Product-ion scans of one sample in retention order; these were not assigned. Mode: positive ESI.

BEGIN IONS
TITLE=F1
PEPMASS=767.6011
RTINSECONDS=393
227.1968 72
283.2613 88
307.2624 85
764.1896 199
764.5220 198
764.8612 190
765.2004 83
765.5951 71
765.6588 65
767.6006 999
END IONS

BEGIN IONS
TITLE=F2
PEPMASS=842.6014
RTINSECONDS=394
101.0919 144
159.1369 323
175.1322 366
217.1793 181
389.2572 171
621.4239 183
679.4626 158
839.6562 999
840.6622 508
842.6057 460
END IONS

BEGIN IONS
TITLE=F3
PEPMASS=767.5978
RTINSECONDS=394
207.1479 41
227.1963 83
307.2634 64
764.1962 99
764.5326 125
764.6653 57
764.8758 58
765.2005 84
765.5801 173
767.6024 999
END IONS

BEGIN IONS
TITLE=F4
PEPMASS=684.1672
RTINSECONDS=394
108.0798 608
115.0691 373
117.0855 999
137.1007 411
166.1243 505
175.1322 619
307.2715 411
365.1382 525
366.1379 442
367.1421 339
END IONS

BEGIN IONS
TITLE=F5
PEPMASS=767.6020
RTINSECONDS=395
117.0863 38
175.1291 64
307.2618 55
764.1851 99
764.5273 110
764.6647 48
764.8604 113
765.1941 62
765.5878 179
767.6007 999
END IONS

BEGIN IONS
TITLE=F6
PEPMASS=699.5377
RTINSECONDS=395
137.1026 68
233.1750 59
247.8293 67
380.2372 52
437.2787 62
438.2875 84
563.3729 57
696.5469 52
697.5612 101
699.5361 999
END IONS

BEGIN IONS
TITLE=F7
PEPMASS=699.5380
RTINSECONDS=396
101.0917 58
117.0870 142
157.1186 70
175.1266 67
186.1254 79
217.1824 48
233.1727 65
409.2660 74
697.5497 124
699.5408 999
END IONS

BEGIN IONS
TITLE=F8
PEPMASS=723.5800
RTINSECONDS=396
117.0885 146
175.1297 100
227.1991 183
233.1715 72
307.2627 191
607.3928 112
663.4528 193
664.4551 71
721.5696 121
723.5756 999
END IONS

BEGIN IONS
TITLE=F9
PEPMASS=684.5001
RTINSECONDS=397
108.0797 786
115.0694 483
117.0876 971
137.1028 567
157.1207 395
166.1253 417
175.1297 999
233.1730 657
307.2620 756
366.1370 621
END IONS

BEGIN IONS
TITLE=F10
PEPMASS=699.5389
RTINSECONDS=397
101.0920 54
117.0871 69
166.1229 45
175.1283 54
267.1655 52
438.2886 54
466.3024 47
697.5707 42
697.6465 49
699.5386 999
END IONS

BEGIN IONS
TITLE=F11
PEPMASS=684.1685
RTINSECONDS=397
108.0803 438
115.0714 272
117.0872 999
137.1029 376
166.1249 330
175.1297 552
233.1726 451
307.2619 398
366.1393 314
680.5522 404
END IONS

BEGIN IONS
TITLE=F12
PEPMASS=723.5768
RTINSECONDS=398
117.0886 43
175.1303 63
227.1985 83
228.2023 48
307.2722 46
551.3252 35
607.3906 86
663.4637 75
721.5535 65
723.5733 999
END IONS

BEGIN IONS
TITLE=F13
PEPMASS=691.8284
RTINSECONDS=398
81.0239 382
108.0809 617
117.0849 999
159.1341 340
166.1248 324
175.1301 935
227.1997 533
233.1771 363
291.2168 434
302.2067 373
END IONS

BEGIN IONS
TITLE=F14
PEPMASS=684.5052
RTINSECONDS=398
99.0745 326
108.0798 412
115.0711 357
117.0849 999
157.1198 357
166.1241 319
175.1293 841
233.1747 597
307.2620 608
366.1375 299
END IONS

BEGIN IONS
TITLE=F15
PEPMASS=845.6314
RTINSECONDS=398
117.0893 58
159.1353 39
175.1301 47
195.1437 42
233.1697 51
841.6649 61
842.6198 35
842.6706 35
843.5635 42
845.6296 999
END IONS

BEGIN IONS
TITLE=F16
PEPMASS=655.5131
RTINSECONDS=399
81.0251 31
337.1037 618
338.1087 454
339.1115 72
652.5364 30
652.7805 31
653.4622 32
653.5300 64
653.9741 28
655.5117 999
END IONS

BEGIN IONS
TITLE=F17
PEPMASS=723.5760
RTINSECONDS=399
117.0854 55
227.1996 67
307.2618 62
495.2639 43
551.3262 57
607.3867 59
663.4526 118
664.4562 51
721.5656 176
723.5743 999
END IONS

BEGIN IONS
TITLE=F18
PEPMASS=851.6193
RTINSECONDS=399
99.0746 441
101.0898 476
117.0865 617
137.1026 508
166.1245 620
175.1318 974
204.1496 717
233.1741 999
291.2152 713
847.6252 482
END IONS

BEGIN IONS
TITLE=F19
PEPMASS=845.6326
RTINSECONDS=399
87.0371 35
117.0869 81
175.1298 70
217.1740 47
227.2001 43
228.2042 53
233.1718 65
841.5453 34
841.6729 46
845.6324 999
END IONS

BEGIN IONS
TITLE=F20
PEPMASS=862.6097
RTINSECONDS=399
81.0248 546
115.0705 463
117.0875 619
175.1298 480
186.1207 632
215.1428 999
233.1758 628
679.4551 466
737.5093 440
859.5807 466
END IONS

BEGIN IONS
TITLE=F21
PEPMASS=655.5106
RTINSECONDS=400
117.0860 29
214.1518 35
307.2661 38
337.1042 363
338.1090 355
339.1101 62
653.1163 27
653.4963 67
653.5217 67
655.5109 999
END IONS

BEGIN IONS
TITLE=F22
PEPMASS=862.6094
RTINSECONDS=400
117.0862 638
175.1321 625
186.1225 999
215.1430 625
233.1714 405
273.1851 397
302.2055 408
331.2256 476
859.0845 671
860.0800 392
END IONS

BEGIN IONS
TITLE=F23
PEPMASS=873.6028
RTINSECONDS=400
117.0866 51
157.0971 29
159.1362 29
175.1334 43
186.1185 32
309.2872 24
389.2481 30
871.1216 53
871.6316 92
873.6024 999
END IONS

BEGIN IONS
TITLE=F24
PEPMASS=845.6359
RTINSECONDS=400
87.0389 49
115.0709 51
117.0866 51
166.1248 35
175.1305 77
228.2028 56
233.1716 110
841.6691 35
842.6854 35
845.6348 999
END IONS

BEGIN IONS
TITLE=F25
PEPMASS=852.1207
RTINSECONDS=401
99.0752 309
101.0904 285
117.0856 585
137.1024 354
166.1253 345
175.1293 999
204.1516 357
233.1730 852
262.1939 342
291.2145 445
END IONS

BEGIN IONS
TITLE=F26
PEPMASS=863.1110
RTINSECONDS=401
101.0895 665
117.0865 926
157.1008 686
175.1291 713
186.1185 869
233.1745 639
273.1865 999
302.2058 746
447.2947 798
505.3367 656
END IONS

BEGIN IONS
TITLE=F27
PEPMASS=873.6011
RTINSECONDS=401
117.0877 20
157.0973 34
157.1195 28
175.1307 38
448.2886 20
679.4595 30
869.6513 26
871.1138 61
871.6347 83
873.5994 999
END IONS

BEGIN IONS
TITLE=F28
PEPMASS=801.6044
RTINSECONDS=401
117.0878 46
137.1026 30
159.1329 40
175.1271 76
227.1995 24
233.1779 27
797.6411 56
798.6712 24
799.6432 30
801.6061 999
END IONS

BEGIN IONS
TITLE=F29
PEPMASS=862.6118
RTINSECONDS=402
99.0744 510
117.0868 662
175.1309 994
186.1205 539
215.1424 890
244.1633 756
273.1843 999
302.2060 900
795.5408 508
859.0837 527
END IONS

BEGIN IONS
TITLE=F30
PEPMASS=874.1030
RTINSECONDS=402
117.0882 37
244.1618 29
309.2797 26
389.2484 27
870.6118 25
871.1378 79
871.6199 75
872.1246 34
872.5975 95
874.1043 999
END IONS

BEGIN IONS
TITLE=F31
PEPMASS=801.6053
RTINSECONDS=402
87.0357 24
115.0704 20
117.0859 36
175.1286 46
195.1474 20
227.1997 24
228.1984 15
407.3073 15
797.6456 53
801.6060 999
END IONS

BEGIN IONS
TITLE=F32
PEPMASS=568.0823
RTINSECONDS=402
79.0593 208
99.0754 283
108.0780 408
117.0853 856
137.1042 425
175.1297 999
233.1698 456
310.3076 158
411.3625 148
565.5744 231
END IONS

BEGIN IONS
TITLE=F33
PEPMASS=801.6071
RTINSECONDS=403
115.0707 24
117.0866 65
166.1245 21
175.1311 51
217.1799 33
233.1741 21
797.6544 30
798.6504 33
799.6519 23
801.6082 999
END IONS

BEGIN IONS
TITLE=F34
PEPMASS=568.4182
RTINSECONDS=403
87.0380 261
99.0725 277
108.0809 844
115.0717 245
117.0857 999
118.0902 252
137.1037 637
166.1242 398
175.1304 718
485.3790 304
END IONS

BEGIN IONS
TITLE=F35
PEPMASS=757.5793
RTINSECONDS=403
117.0863 52
159.1354 42
175.1291 33
207.1454 31
217.1766 37
233.1728 51
331.2364 31
438.7849 32
525.3524 38
757.5804 999
END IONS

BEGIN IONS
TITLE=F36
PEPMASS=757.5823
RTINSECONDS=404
117.0853 55
159.1370 47
175.1287 46
227.2016 22
291.2185 24
409.2720 41
467.3124 28
496.3300 42
583.3858 27
757.5803 999
END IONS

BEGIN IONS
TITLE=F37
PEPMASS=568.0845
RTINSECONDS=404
87.0382 115
99.0760 192
108.0807 999
115.0704 141
117.0861 402
137.1034 167
166.1249 193
175.1291 370
233.1762 184
411.3633 250
END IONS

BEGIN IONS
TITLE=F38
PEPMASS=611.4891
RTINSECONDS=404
115.0695 37
233.1740 49
283.2643 47
354.1714 38
411.3695 46
412.3685 87
529.4076 182
530.4248 71
609.4670 67
611.4854 999
END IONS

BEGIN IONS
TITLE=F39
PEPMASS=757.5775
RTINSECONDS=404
101.0890 27
117.0847 29
157.1157 22
175.1296 26
233.1728 35
325.2163 23
496.3298 24
753.6284 23
754.6147 21
757.5809 999
END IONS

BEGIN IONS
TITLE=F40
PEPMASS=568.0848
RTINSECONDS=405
87.0380 419
99.0736 184
108.0807 594
115.0687 203
117.0865 999
137.1022 552
175.1302 715
233.1738 354
291.2167 183
411.3665 228
END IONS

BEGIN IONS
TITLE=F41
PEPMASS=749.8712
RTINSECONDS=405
108.0801 517
117.0870 941
137.1042 340
157.1180 308
166.1273 444
175.1298 406
227.1978 999
233.1728 724
273.1859 310
283.2621 245
END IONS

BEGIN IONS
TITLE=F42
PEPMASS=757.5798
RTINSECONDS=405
101.0901 33
117.0862 50
159.1331 25
175.1309 36
233.1730 24
267.1755 30
467.3099 28
496.3214 22
753.6165 21
757.5797 999
END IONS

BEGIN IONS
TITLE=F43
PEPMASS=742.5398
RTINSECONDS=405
87.0378 140
101.0912 158
108.0788 536
115.0710 284
117.0871 999
137.1032 422
159.1323 172
175.1302 498
233.1720 670
291.2166 314
END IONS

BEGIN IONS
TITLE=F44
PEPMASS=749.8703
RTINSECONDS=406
99.0748 300
108.0810 201
117.0861 605
137.1007 316
159.1352 221
166.1232 255
175.1300 515
227.1993 999
233.1747 338
273.1838 181
END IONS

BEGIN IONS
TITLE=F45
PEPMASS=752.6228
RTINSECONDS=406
99.0755 330
108.0803 527
117.0870 701
137.1020 383
175.1303 375
215.1455 455
227.1994 999
233.1718 347
273.1886 282
752.6251 807
END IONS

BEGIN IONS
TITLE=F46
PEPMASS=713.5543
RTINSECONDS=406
117.0864 64
159.1365 39
175.1295 43
186.1210 27
215.1448 23
217.1789 23
233.1720 25
291.2174 31
621.4237 23
713.5553 999
END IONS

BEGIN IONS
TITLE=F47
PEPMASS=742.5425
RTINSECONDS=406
101.0900 326
108.0806 747
115.0699 544
117.0859 999
137.1028 531
166.1230 562
175.1302 687
195.1446 321
233.1725 803
291.2144 364
END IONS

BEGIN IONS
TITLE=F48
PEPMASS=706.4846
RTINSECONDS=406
99.0758 141
117.0860 378
175.1304 165
227.1977 311
233.1744 69
283.2600 160
365.1338 999
366.1405 191
703.5054 95
706.4854 447
END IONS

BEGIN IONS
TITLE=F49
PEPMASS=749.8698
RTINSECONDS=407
117.0859 460
157.1185 202
159.1348 165
166.1239 132
175.1280 383
195.1416 119
227.1977 999
228.2042 139
233.1720 242
505.3260 115
END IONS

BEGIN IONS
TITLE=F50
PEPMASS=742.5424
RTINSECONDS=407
87.0382 183
99.0748 260
101.0925 233
108.0805 386
115.0701 262
117.0860 999
157.1125 191
166.1239 396
175.1289 924
233.1723 508
END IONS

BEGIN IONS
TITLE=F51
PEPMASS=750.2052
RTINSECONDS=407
108.0807 302
117.0857 410
137.1016 248
157.1185 209
175.1308 551
195.1466 280
227.1993 999
228.2026 252
447.2924 194
691.5775 209
END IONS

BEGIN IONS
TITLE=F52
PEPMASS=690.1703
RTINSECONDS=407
108.0796 209
117.0863 659
137.1014 218
157.1200 233
166.1250 341
175.1289 353
195.1456 207
224.1686 210
227.1981 999
233.1723 308
END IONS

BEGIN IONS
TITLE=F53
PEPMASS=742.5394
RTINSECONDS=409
87.0370 206
99.0746 228
108.0808 285
115.0691 314
117.0860 655
159.1312 168
175.1306 999
176.1315 181
195.1469 195
233.1719 568
END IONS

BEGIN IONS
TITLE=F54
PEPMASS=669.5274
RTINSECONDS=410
117.0864 32
175.1298 34
228.2057 9
233.1757 8
365.1318 11
653.4106 7
667.4446 12
667.5189 11
667.5603 23
669.5258 999
END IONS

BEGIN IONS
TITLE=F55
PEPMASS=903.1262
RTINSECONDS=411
159.1335 73
175.1267 84
233.1804 76
273.1869 76
899.1400 78
899.6971 111
900.1447 115
900.6584 119
901.6061 362
903.1229 999
END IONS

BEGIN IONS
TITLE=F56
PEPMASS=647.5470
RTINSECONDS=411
175.1298 48
227.1986 486
228.2021 53
337.0456 22
337.1024 999
338.1077 111
645.4879 28
END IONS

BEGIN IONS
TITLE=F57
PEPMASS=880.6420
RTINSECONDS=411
108.0810 519
115.0699 454
117.0863 999
137.1026 532
157.1185 632
166.1254 870
175.1315 819
204.1539 602
233.1746 935
291.2157 825
END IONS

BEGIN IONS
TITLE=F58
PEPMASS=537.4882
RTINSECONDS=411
95.0777 122
97.0975 95
165.1242 89
179.1406 99
381.8115 126
397.7879 133
426.7998 107
471.8086 228
489.8103 411
537.4871 999
END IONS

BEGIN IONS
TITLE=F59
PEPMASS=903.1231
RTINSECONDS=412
117.0851 116
159.1370 107
175.1366 57
273.1829 60
679.4621 52
899.6489 54
899.6826 55
900.6478 93
901.1768 74
903.1234 999
END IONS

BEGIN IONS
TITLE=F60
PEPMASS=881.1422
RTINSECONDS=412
101.0910 329
108.0800 381
117.0858 642
137.1038 358
166.1225 320
175.1299 999
204.1517 425
233.1737 717
262.1930 342
291.2153 490
END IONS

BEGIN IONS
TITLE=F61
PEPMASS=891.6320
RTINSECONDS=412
117.0864 658
175.1301 999
186.1236 673
233.1752 705
243.1560 588
273.1837 980
505.3381 727
679.4620 787
887.5982 623
888.1003 752
END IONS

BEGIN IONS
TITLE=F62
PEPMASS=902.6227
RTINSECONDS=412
117.0847 50
159.1336 39
186.1202 39
291.2199 33
621.4285 29
737.5046 37
899.6730 39
900.1414 56
900.6551 108
902.6234 999
END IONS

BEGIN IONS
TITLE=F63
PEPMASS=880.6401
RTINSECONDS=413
101.0901 239
117.0865 645
157.1182 300
175.1289 851
195.1467 266
204.1510 384
233.1737 999
262.1969 449
291.2166 553
349.2559 341
END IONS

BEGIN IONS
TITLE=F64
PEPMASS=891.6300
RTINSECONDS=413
175.1289 655
186.1205 859
244.1647 958
273.1843 999
302.2045 676
331.2294 513
447.2949 616
679.4564 579
737.5007 696
888.1099 484
END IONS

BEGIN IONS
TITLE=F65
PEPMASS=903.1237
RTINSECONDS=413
117.0858 37
186.1176 40
244.1671 36
679.4589 30
899.6732 38
900.1454 90
900.6277 44
901.1450 52
901.6213 127
903.1252 999
END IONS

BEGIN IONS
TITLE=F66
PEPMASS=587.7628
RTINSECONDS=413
101.0927 194
108.0802 324
115.0713 234
117.0860 999
137.1032 581
166.1235 374
175.1322 308
233.1681 252
541.3934 165
586.0491 278
END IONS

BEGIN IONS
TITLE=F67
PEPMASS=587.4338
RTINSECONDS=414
87.0376 174
99.0737 180
108.0817 686
115.0699 321
117.0868 999
137.1014 457
175.1297 805
233.1734 335
251.1857 156
291.2145 165
END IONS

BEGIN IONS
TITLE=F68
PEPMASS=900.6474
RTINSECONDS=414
159.1319 301
175.1272 386
186.1209 394
233.1730 363
273.1825 266
291.2149 270
505.3342 289
737.4979 301
853.5815 305
900.6545 999
END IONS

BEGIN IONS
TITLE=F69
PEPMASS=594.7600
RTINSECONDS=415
108.0806 664
117.0873 999
137.1014 527
166.1252 329
175.1315 371
195.1469 299
215.1458 557
233.1712 374
389.2516 462
563.3735 508
END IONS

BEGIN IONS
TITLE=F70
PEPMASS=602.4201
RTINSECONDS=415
186.1228 147
213.1194 106
227.1982 999
228.2014 145
244.1616 195
267.1767 143
273.1894 91
365.1388 103
389.2483 92
496.3445 87
END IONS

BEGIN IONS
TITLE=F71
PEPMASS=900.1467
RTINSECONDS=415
115.0697 277
117.0867 329
157.0996 216
175.1319 232
233.1755 277
621.4197 249
679.4581 329
795.5391 263
854.5854 260
900.1471 999
END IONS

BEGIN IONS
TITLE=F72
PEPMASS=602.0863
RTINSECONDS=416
117.0853 251
175.0952 76
186.1228 76
227.2005 999
228.2008 189
261.1116 80
267.1740 142
273.1804 72
409.2722 130
438.2865 83
END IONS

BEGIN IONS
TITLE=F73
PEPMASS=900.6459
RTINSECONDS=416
115.0690 645
159.1364 999
175.1295 759
186.1219 896
215.1448 531
217.1765 519
505.3349 605
563.3766 668
679.4534 634
900.6529 737
END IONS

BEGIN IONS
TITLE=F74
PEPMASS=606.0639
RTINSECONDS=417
108.0824 90
175.1291 174
193.7723 206
227.1990 999
228.2060 107
232.1140 123
248.1629 91
249.0625 110
290.1595 130
603.4824 194
END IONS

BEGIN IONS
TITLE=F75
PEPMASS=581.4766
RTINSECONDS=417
105.0283 47
157.1245 43
163.0667 47
281.2481 73
299.2528 57
421.9403 47
558.0093 65
561.0846 44
563.5076 45
581.4783 999
END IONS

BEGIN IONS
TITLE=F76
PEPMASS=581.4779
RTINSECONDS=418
157.1224 33
163.1459 28
245.2236 27
264.2429 34
281.2473 173
299.2533 39
337.1006 26
578.6671 53
579.6620 28
581.4775 999
END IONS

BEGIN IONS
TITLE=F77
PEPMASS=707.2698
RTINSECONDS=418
108.0785 94
117.0853 229
137.1037 74
166.1288 70
175.1292 180
227.1966 65
233.1747 175
273.1920 80
365.1347 999
366.1359 245
END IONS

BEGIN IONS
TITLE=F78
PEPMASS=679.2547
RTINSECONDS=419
159.1361 42
175.1315 30
337.1026 424
338.1064 70
365.1354 999
366.1378 173
END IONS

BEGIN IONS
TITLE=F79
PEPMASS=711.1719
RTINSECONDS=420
117.0863 186
137.1002 165
166.1252 131
233.1722 109
365.1356 999
366.1393 586
367.1413 239
707.5750 302
708.5820 162
709.6080 108
END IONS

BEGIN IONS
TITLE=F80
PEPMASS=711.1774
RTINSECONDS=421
108.0804 222
117.0870 309
137.1024 288
175.1302 241
195.1467 177
233.1736 185
365.1379 999
366.1390 859
707.5812 385
708.5760 538
END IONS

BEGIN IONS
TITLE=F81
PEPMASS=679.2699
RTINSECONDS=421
117.0918 21
175.1301 21
233.1705 20
337.1050 351
338.1074 117
365.1345 999
366.1385 290
367.1392 38
677.5332 27
END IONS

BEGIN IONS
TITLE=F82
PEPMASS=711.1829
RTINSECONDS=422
117.0851 255
137.1036 242
175.1309 242
195.8025 235
215.1443 264
233.1741 216
365.1348 999
366.1417 567
707.5813 614
708.5944 449
END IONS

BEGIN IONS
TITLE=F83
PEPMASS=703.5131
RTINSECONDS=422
87.0375 113
101.0901 143
108.0802 119
115.0655 145
117.0849 462
137.1020 269
157.1197 107
175.1300 316
233.1774 156
365.1345 999
END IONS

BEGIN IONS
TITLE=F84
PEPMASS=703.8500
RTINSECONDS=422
99.0785 151
101.0903 184
108.0815 125
117.0861 438
137.1034 140
166.1227 246
175.1291 497
233.1718 316
365.1345 999
366.1415 190
END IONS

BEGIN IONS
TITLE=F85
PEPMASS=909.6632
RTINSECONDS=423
101.0913 299
108.0837 402
115.0677 477
117.0858 700
159.1332 385
175.1295 999
233.1734 793
262.1934 494
291.2159 558
349.2594 346
END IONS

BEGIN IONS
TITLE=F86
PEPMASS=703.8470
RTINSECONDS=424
108.0827 78
117.0873 288
137.1023 151
157.1167 98
166.1209 99
175.1298 185
233.1732 288
291.2172 101
365.1341 999
366.1391 183
END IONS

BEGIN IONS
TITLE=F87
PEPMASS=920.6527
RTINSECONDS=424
117.0858 999
175.1287 540
186.1229 670
215.1419 599
244.1624 964
273.1840 876
916.6201 840
917.1202 602
917.6324 670
918.6936 526
END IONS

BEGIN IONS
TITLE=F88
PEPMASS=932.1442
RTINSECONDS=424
117.0860 75
186.1208 49
360.2462 48
505.3364 52
563.3729 43
928.6321 49
929.1605 98
929.6678 104
930.6313 126
932.1426 999
END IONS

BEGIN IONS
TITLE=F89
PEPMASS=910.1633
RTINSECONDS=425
99.0737 246
101.0900 318
117.0866 701
137.1009 257
157.1144 236
175.1295 999
204.1495 315
233.1738 666
262.1948 274
291.2181 352
END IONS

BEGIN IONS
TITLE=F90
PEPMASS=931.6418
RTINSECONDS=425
115.0690 48
175.1313 64
233.1801 41
621.4229 59
679.4557 67
795.5445 48
928.6541 60
929.1691 111
929.6637 141
931.6479 999
END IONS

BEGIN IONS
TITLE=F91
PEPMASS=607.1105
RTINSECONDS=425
87.0382 311
99.0764 376
108.0790 485
117.0859 769
137.1028 345
166.1241 368
175.1307 999
233.1727 362
349.2572 255
605.4103 250
END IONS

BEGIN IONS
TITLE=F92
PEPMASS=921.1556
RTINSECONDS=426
101.0919 571
117.0852 618
157.1181 541
175.1295 685
186.1226 999
215.1420 626
244.1645 586
273.1835 655
360.2500 586
621.4146 574
END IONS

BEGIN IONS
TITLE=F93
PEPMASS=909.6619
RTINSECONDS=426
87.0367 331
115.0706 413
117.0857 686
157.1187 306
166.1243 528
175.1308 999
233.1721 711
262.1926 296
291.2171 441
320.2404 345
END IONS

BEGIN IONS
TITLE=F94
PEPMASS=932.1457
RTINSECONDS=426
215.1383 25
233.1728 29
273.1840 24
447.2892 31
505.3378 23
853.5936 32
929.1627 103
929.6667 134
930.1606 91
932.1447 999
END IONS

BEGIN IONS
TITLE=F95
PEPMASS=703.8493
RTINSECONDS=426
108.0792 233
115.0698 141
117.0869 350
157.1208 124
166.1273 131
175.1315 348
233.1739 218
255.2272 122
365.1348 999
366.1339 169
END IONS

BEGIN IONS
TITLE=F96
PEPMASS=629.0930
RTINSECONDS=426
87.0387 365
117.0873 275
155.0726 200
157.1121 206
175.1319 212
233.1689 161
305.0902 176
342.2209 185
539.2709 158
629.0908 999
END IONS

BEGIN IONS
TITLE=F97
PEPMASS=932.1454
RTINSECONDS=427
101.0901 27
186.1188 35
447.2898 29
563.3910 38
737.5052 19
928.6491 19
929.1633 142
929.6643 150
930.1638 101
932.1459 999
END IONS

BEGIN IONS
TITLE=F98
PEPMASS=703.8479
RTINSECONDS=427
87.0377 95
101.0895 97
108.0786 196
115.0708 115
117.0854 327
137.1012 115
175.1294 293
233.1725 186
349.2572 89
365.1347 999
END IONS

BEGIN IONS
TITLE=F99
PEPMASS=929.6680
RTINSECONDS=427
99.0739 338
117.0845 402
175.1286 346
447.2824 227
563.3741 318
737.4958 255
795.5397 314
911.6388 203
926.6976 314
929.6715 999
END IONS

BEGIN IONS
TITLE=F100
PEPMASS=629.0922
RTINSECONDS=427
108.0816 145
117.0864 465
191.0184 145
195.1477 125
203.0919 135
204.1535 157
233.1697 137
447.2917 127
625.4955 189
629.0995 999
END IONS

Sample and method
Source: Homo sapiens
Instrument: maXis
Study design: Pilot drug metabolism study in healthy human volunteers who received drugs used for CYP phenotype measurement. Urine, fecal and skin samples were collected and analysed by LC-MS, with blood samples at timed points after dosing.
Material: skin
Clinical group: healthy
Study: DrugMetabolism
Keywords: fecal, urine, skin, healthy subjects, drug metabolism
